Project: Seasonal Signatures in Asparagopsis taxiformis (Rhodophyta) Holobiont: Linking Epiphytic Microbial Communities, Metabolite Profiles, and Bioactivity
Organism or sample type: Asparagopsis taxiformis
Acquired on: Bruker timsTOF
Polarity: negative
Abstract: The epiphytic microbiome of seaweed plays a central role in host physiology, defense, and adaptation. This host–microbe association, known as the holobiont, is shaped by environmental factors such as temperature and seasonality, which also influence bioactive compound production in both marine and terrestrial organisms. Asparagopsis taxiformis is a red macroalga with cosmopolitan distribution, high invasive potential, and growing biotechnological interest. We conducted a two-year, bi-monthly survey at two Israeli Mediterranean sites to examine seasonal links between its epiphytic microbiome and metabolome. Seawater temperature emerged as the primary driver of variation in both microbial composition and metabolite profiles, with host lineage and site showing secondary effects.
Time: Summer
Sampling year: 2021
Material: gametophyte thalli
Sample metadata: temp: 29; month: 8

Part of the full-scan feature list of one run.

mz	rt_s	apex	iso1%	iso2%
286.838	25	1.2e4	-	-
118.999	26	9.8e4	-	-
100.988	26	6.6e4	-	-
137.009	26	6.4e4	-	-
116.983	26	6.1e4	-	-
146.993	26	4.9e4	-	-
154.998	26	3.3e4	-	-
165.004	26	1.7e4	-	-
134.993	26	1.7e4	-	-
115.003	26	1.5e4	-	-
128.983	26	1.2e4	-	-
211.009	26	1.1e4	-	-
222.925	26	8.2e3	-	-
142.998	26	8.0e3	-	-
264.918	26	7.6e3	-	-
276.836	28	1.2e5	-	-
182.825	28	1.2e5	-	-
177.869	28	1.1e5	-	-
276.820	28	9.7e4	-	-
274.822	28	9.5e4	-	-
160.843	28	8.8e4	-	-
236.877	28	7.5e4	-	-
278.834	28	6.6e4	-	-
180.827	28	5.9e4	-	-
175.871	28	5.8e4	-	-
184.823	28	5.7e4	-	-
179.867	28	5.3e4	-	-
335.828	28	5.1e4	-	-
333.830	28	4.7e4	-	-
162.841	28	4.6e4	-	-
158.845	28	4.2e4	-	-
281.917	28	3.7e4	-	-
234.880	28	3.7e4	-	-
272.824	28	3.5e4	-	-
199.993	28	2.9e4	-	-
201.991	28	2.9e4	-	-
432.781	28	2.1e4	-	-
103.004	28	2.0e4	-	-
279.919	28	2.0e4	-	-
259.794	28	1.9e4	-	-
283.915	28	1.8e4	-	-
337.826	28	1.7e4	-	-
331.832	28	1.7e4	-	-
434.778	28	1.6e4	-	-
247.979	28	1.6e4	-	-
198.886	28	1.3e4	-	-
410.876	28	1.2e4	-	-
196.889	28	1.2e4	-	-
375.604	28	1.1e4	-	-
327.905	28	1.1e4	-	-
344.843	28	9.9e3	-	-
373.607	28	8.0e3	-	-
238.920	28	7.2e3	-	-
126.905	30	3.7e6	-	-
216.833	30	3.5e6	2	50
214.835	30	1.7e6	2	-
380.714	30	1.1e6	-	-
262.838	30	9.0e5	-	-
264.836	30	4.3e5	3	-
244.828	30	2.3e5	-	-
128.893	30	1.9e5	-	-
242.830	30	1.2e5	-	-
246.826	30	1.1e5	-	-
252.900	30	8.3e4	-	-
250.902	30	7.3e4	-	-
344.762	30	6.3e4	-	-
342.764	30	6.2e4	-	-
434.673	30	6.1e4	-	-
268.895	30	5.7e4	-	-
274.838	30	5.7e4	-	-
222.907	30	5.6e4	-	-
348.821	30	5.4e4	-	-
170.976	30	5.0e4	-	-
220.909	30	5.0e4	-	-
172.991	30	5.0e4	-	-
130.890	30	4.6e4	-	-
342.828	30	4.4e4	-	-
432.675	30	4.2e4	-	-
436.671	30	4.2e4	-	-
218.848	30	4.1e4	-	-
218.889	30	4.1e4	-	-
490.663	30	4.0e4	-	-
202.898	30	3.8e4	-	-
206.912	30	3.7e4	-	-
204.896	30	3.7e4	-	-
230.811	30	3.5e4	-	-
390.750	30	3.3e4	-	-
228.813	30	3.0e4	-	-
346.823	30	2.9e4	-	-
204.914	30	2.9e4	-	-
350.819	30	2.9e4	-	-
250.885	30	2.9e4	-	-
139.004	30	2.6e4	-	-
344.826	30	2.3e4	-	-
340.766	30	2.2e4	-	-
332.728	30	2.2e4	-	-
346.761	30	2.1e4	-	-
334.726	30	2.1e4	-	-
220.846	30	2.0e4	-	-
340.830	30	2.0e4	-	-
170.886	30	2.0e4	-	-
146.976	30	1.9e4	-	-
266.897	30	1.8e4	-	-
392.748	30	1.5e4	-	-
200.878	30	1.5e4	-	-
190.917	30	1.5e4	-	-
294.761	30	1.5e4	-	-
388.752	30	1.5e4	-	-
188.919	30	1.4e4	-	-
364.748	30	1.4e4	-	-
130.998	30	1.2e4	-	-
412.734	30	1.2e4	-	-
188.986	30	1.2e4	-	-
174.920	30	1.1e4	-	-
176.901	30	1.1e4	-	-
330.810	30	1.1e4	-	-
224.905	30	1.1e4	-	-
117.019	30	1.0e4	-	-
194.912	30	9.9e3	-	-
208.910	30	9.8e3	-	-
190.897	30	9.3e3	-	-
332.810	30	9.1e3	-	-
192.895	30	8.9e3	-	-
111.009	30	8.9e3	-	-
164.986	30	8.3e3	-	-
170.993	30	8.1e3	-	-
192.914	30	8.0e3	-	-
174.904	30	7.5e3	-	-
230.997	30	7.5e3	-	-
124.988	30	7.2e3	-	-
144.996	30	7.1e3	-	-
172.843	32	1.0e7	1	49
170.845	32	5.3e6	1	-
324.754	32	1.4e5	-	-
418.780	32	1.3e5	6	103
326.752	32	1.3e5	-	-
340.749	32	1.0e5	-	-
342.747	32	9.8e4	-	-
158.976	32	7.3e4	-	-
101.097	32	5.9e4	-	-
344.742	32	4.9e4	-	-
322.756	32	4.6e4	-	-
416.782	32	4.5e4	-	-
422.776	32	4.3e4	-	-
328.750	32	4.1e4	-	-
488.665	32	3.9e4	-	-
338.751	32	3.2e4	-	-
466.766	32	3.0e4	-	-
486.668	32	2.9e4	-	-
250.753	32	2.8e4	-	-
112.988	32	2.6e4	-	-
252.751	32	2.6e4	-	-
290.816	32	2.6e4	-	-
310.824	32	2.5e4	-	-
292.814	32	2.5e4	-	-
308.827	32	2.4e4	-	-
320.844	32	2.1e4	-	-
220.830	32	2.1e4	-	-
366.764	32	2.0e4	-	-
164.919	32	2.0e4	-	-
171.066	32	2.0e4	-	-
166.917	32	1.9e4	-	-
322.842	32	1.7e4	-	-
484.670	32	1.6e4	-	-
302.833	32	1.6e4	-	-
173.081	32	1.5e4	-	-
368.762	32	1.5e4	-	-
282.843	32	1.5e4	-	-
468.765	32	1.5e4	-	-
414.683	32	1.5e4	-	-
200.919	32	1.5e4	-	-
366.746	32	1.4e4	-	-
202.917	32	1.4e4	-	-
145.051	32	1.4e4	-	-
464.768	32	1.4e4	-	-
372.775	32	1.2e4	-	-
378.745	32	1.2e4	-	-
400.770	32	1.1e4	-	-
300.835	32	1.1e4	-	-
402.768	32	1.1e4	-	-
102.986	32	1.1e4	-	-
374.773	32	1.1e4	-	-
296.799	32	1.0e4	-	-
330.828	32	1.0e4	-	-
174.971	32	1.0e4	-	-
318.846	32	1.0e4	-	-
438.669	32	9.8e3	-	-
344.780	32	9.8e3	-	-
346.777	32	9.6e3	-	-
248.756	32	9.2e3	-	-
376.748	32	9.2e3	-	-
416.681	32	8.9e3	-	-
304.831	32	8.6e3	-	-
101.061	32	8.5e3	-	-
412.685	32	8.4e3	-	-
130.981	32	8.3e3	-	-
406.678	32	8.2e3	-	-
284.841	32	8.1e3	-	-
252.833	32	7.7e3	-	-
296.822	32	7.5e3	-	-
